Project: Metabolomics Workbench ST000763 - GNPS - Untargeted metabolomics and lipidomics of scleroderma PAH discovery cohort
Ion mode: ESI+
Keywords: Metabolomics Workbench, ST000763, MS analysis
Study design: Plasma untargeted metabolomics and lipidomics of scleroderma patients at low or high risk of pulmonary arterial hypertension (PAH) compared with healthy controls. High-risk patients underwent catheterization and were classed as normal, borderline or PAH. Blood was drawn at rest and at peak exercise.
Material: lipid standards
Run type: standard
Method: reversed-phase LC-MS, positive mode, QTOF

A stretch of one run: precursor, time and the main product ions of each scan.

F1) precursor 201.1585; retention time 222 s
75.0572 7
98.9758 32
99.9804 13
100.0435 7
100.0788 3
100.9569 10
117.1006 5
118.9424 7
141.0062 3
141.0383 7
159.1116 10
159.1497 6
159.9691 42
201.1596 100

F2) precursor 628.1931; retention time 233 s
73.0485 3
207.0317 9
223.0631 25
266.9985 25
281.0508 22
297.0821 7
341.0174 20
355.0693 95
371.1006 100
429.0882 16
445.1191 26
593.1573 7
611.1658 6
628.1933 64

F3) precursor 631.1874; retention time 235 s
223.0643 11
268.9968 9
355.0736 21
356.0722 39
357.0658 39
358.0696 45
371.1004 14
372.1024 35
373.0986 37
374.0992 44
447.1232 11
448.1183 18
596.1577 9
631.1941 100

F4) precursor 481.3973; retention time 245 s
88.1126 56
89.1159 32
257.0045 3
413.2632 59
481.3990 100

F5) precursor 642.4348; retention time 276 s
95.0883 2
105.0718 8
111.0412 3
121.0677 2
123.1186 2
239.2363 19
367.2841 7
385.2950 64
385.3334 2
487.3371 39
505.3520 100
519.3347 3
625.4084 61
642.4337 76

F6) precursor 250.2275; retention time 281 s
101.0538 11
108.0749 9
124.0866 30
137.0977 5
164.9176 6
166.1019 7
166.1328 68
167.1513 3
208.0763 2
208.1476 2
208.1778 49
208.1869 26
215.1234 7
250.2284 100

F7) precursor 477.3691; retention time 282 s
59.0631 53
86.0984 2
88.1118 4
100.1103 2
223.1587 14
394.2759 5
417.0107 19
477.3664 100

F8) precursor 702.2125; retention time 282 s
207.0319 4
223.0631 14
266.9982 13
281.0497 20
297.0829 9
315.0919 3
341.0171 29
355.0700 63
371.1000 61
429.0879 42
445.1187 42
519.1381 3
667.1712 14
702.2108 100

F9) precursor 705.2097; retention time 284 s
343.0146 9
355.0721 9
356.0705 19
357.0670 17
358.0670 16
372.1034 15
373.1008 16
374.1012 13
431.0839 9
432.0882 15
447.1212 11
448.1207 16
670.1716 9
705.2100 100

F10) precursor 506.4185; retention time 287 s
88.1138 100
116.1448 18
207.0928 2
423.2080 4
453.2222 2
489.2977 4
506.4174 95

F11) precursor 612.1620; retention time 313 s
191.0003 1
207.0311 13
223.0633 23
265.0190 2
266.9978 6
281.0510 100
297.0820 55
299.0619 8
355.0696 69
371.1011 5
373.0791 7
595.1362 20
612.1614 55

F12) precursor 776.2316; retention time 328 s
223.0634 6
266.9987 6
281.0509 18
297.0818 6
341.0175 16
355.0701 41
371.1010 41
389.1101 3
429.0878 21
445.1195 23
503.1035 17
519.1380 5
741.1942 15
776.2305 100

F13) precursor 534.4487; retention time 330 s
59.0652 6
88.1127 86
143.1166 15
143.1514 31
397.0437 60
411.0988 15
414.2729 5
427.0787 9
433.2971 16
439.1300 38
517.2184 6
517.2377 6
517.4110 17
534.4550 100

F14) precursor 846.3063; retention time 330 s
88.1138 31
742.1484 11
784.2002 11
846.3150 100

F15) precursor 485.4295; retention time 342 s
59.0643 24
88.1094 6
283.1646 2
407.2687 7
485.4261 100

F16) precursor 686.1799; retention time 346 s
73.0481 1
207.0302 1
223.0635 7
266.9995 11
281.0520 11
297.0856 6
341.0161 6
355.0703 63
357.0823 1
371.0994 46
429.0874 16
431.0798 7
445.1285 1
686.1881 100

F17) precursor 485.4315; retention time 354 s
59.0626 37
88.1130 4
102.1316 2
172.9792 5
216.9690 3
485.4304 100

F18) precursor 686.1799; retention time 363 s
73.0482 1
207.0323 5
223.0632 14
266.9987 11
281.0510 30
297.0822 12
341.0172 5
355.0697 85
371.1010 59
373.0809 5
429.0896 14
447.0981 2
669.1532 4
686.1810 100

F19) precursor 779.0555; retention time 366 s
184.0748 7
556.5074 14
680.4999 14
718.5120 9
719.5251 6
720.5889 26
720.6155 13
739.5757 39
740.5862 13
741.5873 7
748.0585 41
748.5513 10
749.0544 16
779.0513 100

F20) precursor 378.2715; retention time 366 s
88.1133 7
118.9212 8
162.9475 57
184.0685 12
222.0209 3
256.9724 9
257.9637 9
264.2636 12
264.2796 9
278.2817 9
279.0887 12
369.2627 28
369.2795 17
378.2696 100

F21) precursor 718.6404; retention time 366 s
86.0977 2
125.0002 6
184.0731 100
185.0761 41
700.5824 12
716.2997 4

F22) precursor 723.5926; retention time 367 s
510.5181 1
516.5156 2
534.5280 1
540.5291 15
664.5218 29
664.5680 1
723.5963 100

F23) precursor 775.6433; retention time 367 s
184.0739 23
699.5834 1
717.5916 100
775.6411 14

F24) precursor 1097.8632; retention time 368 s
556.5054 5
680.4935 18
739.5701 100
740.5706 6
1097.8602 48

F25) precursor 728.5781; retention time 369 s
184.0741 33
516.5201 4
534.5204 1
556.5104 25
557.4993 1
680.5020 35
681.4983 2
699.0198 2
699.5849 2
717.5920 100
717.7116 2
718.5785 6
718.6011 5
728.5753 31

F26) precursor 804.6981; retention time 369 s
184.0733 20
301.1436 1
413.2657 31
414.2691 31
621.4893 8
699.5684 2
717.5920 100
723.5864 1
739.5684 2
740.5903 1
745.4688 7
804.6897 9

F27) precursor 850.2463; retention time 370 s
223.0652 3
267.0004 4
281.0521 8
297.0838 3
341.0193 10
355.0708 41
371.1008 25
429.0872 13
445.1200 16
503.1107 5
519.1345 3
577.1305 3
815.2142 12
850.2465 100

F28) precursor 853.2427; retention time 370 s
355.0714 11
356.0700 9
357.0678 12
358.0673 8
371.0995 9
372.1021 13
373.0991 7
374.1009 6
430.0997 5
447.1167 7
739.5671 13
818.2213 11
823.0505 8
853.2521 100

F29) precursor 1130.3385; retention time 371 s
104.1063 4
680.5046 5
681.5193 3
723.5845 6
739.5726 86
739.5966 14
740.5377 8
740.5768 50
740.6038 5
741.5924 11
804.5627 9
1068.4476 10
1110.3395 3
1130.3367 100

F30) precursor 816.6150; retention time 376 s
184.0738 12
413.2715 1
459.2336 1
490.3792 1
739.5695 1
758.5684 100
816.6036 33

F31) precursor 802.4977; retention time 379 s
223.9713 4
445.2039 10
532.2328 16
579.5317 3
617.4990 1
668.1586 1
715.4594 31
802.4940 100

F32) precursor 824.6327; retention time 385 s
485.1967 5
554.2145 83
556.4944 10
556.5164 11
579.5302 19
580.5267 9
680.4946 28
737.4337 19
737.4792 9
739.5669 86
739.6111 9
766.5829 12
773.3420 5
824.6361 100

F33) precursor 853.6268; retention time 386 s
547.2004 8
579.5330 100
580.5416 6
581.5239 3
730.4337 4
766.5334 5
776.5511 5
790.4887 14
790.5240 6
793.4863 28
795.5173 72
836.5403 6
836.5811 17
853.6192 24

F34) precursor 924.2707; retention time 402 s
221.0842 1
223.0630 2
266.9987 3
281.0507 6
297.0833 2
341.0182 8
355.0697 28
371.1009 25
429.0880 21
445.1197 16
503.1065 3
519.1393 3
889.2270 16
924.2680 100

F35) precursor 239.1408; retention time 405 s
98.9762 8
105.0322 34
110.0206 7
127.0484 13
136.0835 7
137.0352 2
163.0765 31
169.0998 24
197.0979 26
197.1241 9
239.1393 100

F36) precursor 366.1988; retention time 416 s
88.1135 32
139.0141 2
173.0516 2
181.0654 2
201.0468 11
223.1025 3
263.0220 2
265.1257 2
279.0944 100
296.9116 3
306.1688 4
331.9450 4
349.2798 2
366.1989 31

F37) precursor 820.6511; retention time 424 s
184.0723 13
762.5990 100
820.6524 18

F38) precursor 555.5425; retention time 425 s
253.2705 3
254.2732 2
264.2681 13
265.2701 33
266.2760 25
267.2803 8
282.2747 2
283.2809 4
284.2908 2
517.5148 2
519.5205 7
535.5248 7
537.5308 100
555.5417 16

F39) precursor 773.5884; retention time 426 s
146.9818 1
184.0727 16
492.3429 3
579.5367 6
601.5115 10
725.5054 14
726.5161 2
762.5988 100
763.5714 1
763.6038 8
773.5928 16

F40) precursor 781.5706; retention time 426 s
492.3148 1
492.3440 39
579.5218 1
579.5413 2
646.4486 14
646.9224 3
741.4738 7
762.6006 4
781.5745 100

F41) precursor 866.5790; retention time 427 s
146.9834 2
579.5259 2
579.5416 1
601.5166 6
601.5476 2
725.5112 15
784.5282 2
784.5773 100
866.5762 88

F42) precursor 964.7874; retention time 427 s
413.2686 19
574.5159 100
964.7892 44

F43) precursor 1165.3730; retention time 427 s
558.5375 2
579.5405 1
601.5113 3
610.5919 1
612.5964 1
725.5054 7
784.5787 100
785.5784 8
1165.3678 66

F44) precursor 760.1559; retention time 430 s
184.0744 58
281.0580 25
355.0767 57
371.0984 24
429.0860 31
574.5175 81
579.5125 6
579.5216 9
579.5419 100

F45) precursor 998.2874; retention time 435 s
221.0844 1
223.0643 1
266.9991 2
281.0516 6
341.0186 6
355.0696 17
371.1011 19
415.0400 1
429.0891 15
445.1194 12
503.1049 8
519.1375 3
963.2490 12
998.2842 100

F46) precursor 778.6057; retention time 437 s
59.0657 1
102.0904 1
221.0473 3
473.3239 5
473.3432 1
579.5320 39
579.5731 2
593.5447 6
718.4630 2
720.5468 13
725.6213 1
743.6220 13
761.6395 2
778.6077 100

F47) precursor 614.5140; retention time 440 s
100.1134 24
252.9861 3
266.9985 5
281.0151 14
295.0337 5
309.0457 4
429.2272 4
549.3293 4
563.3420 14
579.3752 18
597.3691 3
597.3875 6
597.4594 3
614.5161 100

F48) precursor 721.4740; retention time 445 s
451.2204 7
579.5351 8
580.5374 98
721.4755 100

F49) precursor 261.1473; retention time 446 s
98.9749 100
99.9835 6
139.9993 33
141.0058 7
141.0394 33
160.0358 11
201.0613 48

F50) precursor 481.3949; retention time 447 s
88.1124 43
89.1165 9
198.9611 5
256.9940 8
380.2217 6
464.1114 11
464.3896 7
481.3968 100

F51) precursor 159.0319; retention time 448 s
54.9920 10
71.9529 9
98.9775 100

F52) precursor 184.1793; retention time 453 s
84.0826 5
101.1114 22
143.0631 3
184.1817 100

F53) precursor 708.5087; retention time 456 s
383.1458 1
439.1934 1
439.2137 1
495.2637 18
551.3250 23
593.5591 1
607.3907 30
663.4523 59
708.5084 100

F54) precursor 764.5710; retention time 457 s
101.1081 1
102.1282 10
184.0732 1
327.2930 1
340.2865 1
579.5323 49
663.4541 1
762.1304 1
764.5694 100

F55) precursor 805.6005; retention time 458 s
143.1195 2
143.1539 100
413.2650 25
414.2720 36
415.2715 26
579.5466 2
667.4674 2
716.4360 3
743.4636 22
745.4063 2
745.4568 8
745.4959 6
775.5200 3
805.5981 55

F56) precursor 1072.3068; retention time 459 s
266.9993 1
281.0510 3
341.0219 4
355.0699 12
371.1016 14
429.0923 8
445.1149 11
503.1091 6
519.1315 2
577.1453 2
815.2256 2
1037.2343 2
1037.2797 7
1072.3080 100

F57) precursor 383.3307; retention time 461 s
88.1105 3
88.1234 3
116.0762 2
197.1279 3
301.1444 9
322.9892 3
323.2298 2
325.2861 19
383.3267 100

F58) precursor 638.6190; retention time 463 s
59.0632 17
88.1134 2
102.1253 4
102.1339 1
248.0706 1
311.3107 6
537.3874 1
578.4026 5
603.5327 12
638.6172 100

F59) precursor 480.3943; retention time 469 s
88.1129 100
89.1166 54
90.0887 1
90.1192 5
102.1289 3
207.0292 3
223.0650 2
272.0224 2
372.9824 3
393.2429 7
414.2761 2
480.3960 87

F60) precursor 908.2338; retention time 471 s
223.0625 2
267.0033 3
281.0495 4
297.0848 3
299.0547 1
341.0157 5
355.0700 17
371.1024 21
429.0914 9
445.1208 12
521.1211 2
783.3202 1
813.3629 2
908.2382 100

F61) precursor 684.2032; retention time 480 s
147.0654 2
207.0314 3
221.0843 6
266.9988 3
281.0516 4
295.1026 1
324.9870 1
341.0177 22
355.0696 13
400.9851 3
429.0884 32
475.0036 1
489.0549 1
684.2025 100

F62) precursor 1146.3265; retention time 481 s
221.0838 1
266.9980 1
281.0502 3
341.0186 4
355.0695 12
371.1007 12
429.0873 11
445.1194 8
503.1061 4
519.1373 2
577.1259 1
1095.2523 1
1111.2898 11
1146.3224 100

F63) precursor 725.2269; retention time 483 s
59.0630 13
335.1256 7
413.2726 2
541.0410 1
665.0546 2
665.4467 2
665.4660 4
725.2320 100

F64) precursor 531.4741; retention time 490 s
84.0827 6
88.1097 9
107.0512 49
141.1021 13
149.0593 48
149.0727 6
163.1033 13
167.0726 28
411.1880 11
419.3497 100
448.2358 15
471.1922 4
475.4019 50
475.4218 85

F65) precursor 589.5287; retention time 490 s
59.0627 42
74.0974 1
529.9235 1
589.5258 100

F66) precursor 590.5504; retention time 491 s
59.0634 100
60.0709 3
60.0823 4
60.0883 3
88.1162 4
133.0882 7
158.0997 2
177.1115 4
200.1385 4
200.2380 35
264.2780 3
320.3337 22
573.4074 29
588.5762 4

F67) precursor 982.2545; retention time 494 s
223.0629 1
266.9986 2
281.0511 4
297.0809 1
341.0184 5
355.0700 14
371.1003 16
415.0395 1
429.0883 7
445.1185 11
503.1048 2
519.1401 3
982.2473 100

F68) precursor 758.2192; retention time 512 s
147.0655 2
207.0321 2
221.0843 4
266.9993 1
281.0512 18
295.1035 1
326.9659 2
341.0179 8
355.0703 6
415.0360 6
429.0884 9
503.1068 14
741.1989 1
758.2200 100

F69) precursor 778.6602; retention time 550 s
193.0170 3
221.0476 17
237.0428 3
461.2928 6
473.3290 27
489.3237 3
696.5956 3
713.5770 3
725.6093 11
731.5842 3
743.6171 100
760.6451 3
761.6303 11
778.6565 86

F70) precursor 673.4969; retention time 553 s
358.3230 2
358.3390 11
638.6161 100
639.6240 6
640.6179 2

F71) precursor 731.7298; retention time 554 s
74.0977 23
102.1296 2
640.6238 6
731.7234 100

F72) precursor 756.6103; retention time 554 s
100.1122 1
337.2423 21
360.3485 1
397.2932 2
416.3071 1
636.5367 1
696.5823 39
756.6039 100

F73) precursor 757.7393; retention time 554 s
55.0565 1
83.0878 2
100.1127 27
337.2417 11
338.2466 9
397.2868 1
397.3032 1
417.3177 1
696.5878 3
697.5895 36
757.7391 100

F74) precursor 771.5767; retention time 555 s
352.2136 16
360.3450 3
431.2805 7
491.3034 2
640.6276 21
651.5004 1
696.5838 1
706.4608 2
711.5561 27
736.5300 2
753.5521 5
753.5941 5
769.1275 1
771.5776 100

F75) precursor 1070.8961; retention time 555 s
413.2646 100
414.2742 2
663.4464 1
679.6179 2
680.6172 100
1070.8884 94

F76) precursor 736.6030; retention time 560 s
178.9997 16
194.9923 3
431.2832 31
433.2646 4
447.2671 2
449.2936 5
579.5430 3
683.5630 16
685.5392 2
701.5733 100
703.5665 3
718.5880 3
719.5847 20
736.6100 88

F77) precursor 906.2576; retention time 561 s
147.0665 1
207.0329 1
221.0838 3
266.9991 1
281.0510 4
295.1031 1
341.0172 5
355.0695 12
415.0387 1
429.0882 18
489.0538 1
503.1089 1
889.2326 1
906.2562 100

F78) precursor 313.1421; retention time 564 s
91.0558 82
149.0211 100
205.0844 25
239.0730 5
269.0407 25
313.1461 76

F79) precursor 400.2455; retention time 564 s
74.0989 3
88.0749 4
88.1137 100
220.9182 8
271.1541 2
279.9373 5
299.1783 7
311.9927 3
339.9608 19
383.2954 2
400.2511 91

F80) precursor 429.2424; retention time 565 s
88.1117 12
89.1138 2
102.1308 8
128.9540 2
180.9815 5
249.0362 1
262.8952 2
306.9870 7
366.9817 2
429.2424 100

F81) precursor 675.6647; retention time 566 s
360.3530 15
640.6282 100
658.6373 2
675.6646 10

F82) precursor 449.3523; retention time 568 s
59.0633 100
59.0849 2
88.1151 4
149.0300 1
265.1254 1
310.9839 2
348.1950 1
348.2358 1
350.3712 2
366.1669 3
366.2088 3
389.0213 2
389.0400 2
407.1827 1

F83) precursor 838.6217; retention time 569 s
268.9794 1
521.2621 4
549.2924 1
745.4970 1
761.5031 40
773.5406 28
778.5877 3
791.5541 25
802.4119 1
803.5867 3
803.6296 1
820.6043 1
821.5970 3
838.6258 100

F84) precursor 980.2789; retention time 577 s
207.0318 1
221.0842 3
281.0513 8
295.1040 1
341.0182 4
355.0702 8
369.1231 1
415.0371 2
429.0888 12
503.1080 10
655.4925 1
963.2504 2
963.7289 8
980.2778 100

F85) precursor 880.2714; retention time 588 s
281.0521 50
341.0187 35
342.0172 24
355.0704 100
356.0707 47
357.0634 43
371.1019 87
372.0994 43
373.0962 43
429.0911 39
430.0876 23
431.0821 28
445.1170 48
446.1203 22

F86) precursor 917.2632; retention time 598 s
281.0499 15
341.0182 11
355.0700 31
356.0692 16
357.0703 14
371.1019 31
372.1021 15
373.1008 10
429.0886 15
430.0906 8
431.0898 8
445.1195 12
446.1196 9
917.2614 100

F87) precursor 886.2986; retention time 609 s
580.8290 6
581.8357 62
582.8389 6
612.8859 3
613.8921 35
614.8954 3
886.2951 100

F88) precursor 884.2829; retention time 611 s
578.8164 3
579.8212 29
580.8285 26
581.8340 10
582.8378 1
610.8726 1
611.8781 16
612.8839 14
613.8904 5
614.8931 1
884.2823 100

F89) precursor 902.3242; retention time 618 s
596.8556 5
597.8631 58
598.8648 5
612.8838 2
613.8914 32
614.8946 2
902.3218 100

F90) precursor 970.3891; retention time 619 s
88.1134 9
621.3040 20
761.5011 9
791.5468 7
845.5505 53
875.5795 9
875.6030 5
887.6324 7
905.6060 7
905.6376 24
910.1256 4
910.4160 6
935.6746 16
970.3907 100

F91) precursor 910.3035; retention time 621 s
604.8323 1
605.8395 12
606.8446 15
607.8501 13
608.8593 10
609.8652 12
610.8716 10
611.8782 6
612.8861 2
613.8913 1
817.5062 1
831.5313 1
835.5156 1
910.2988 100
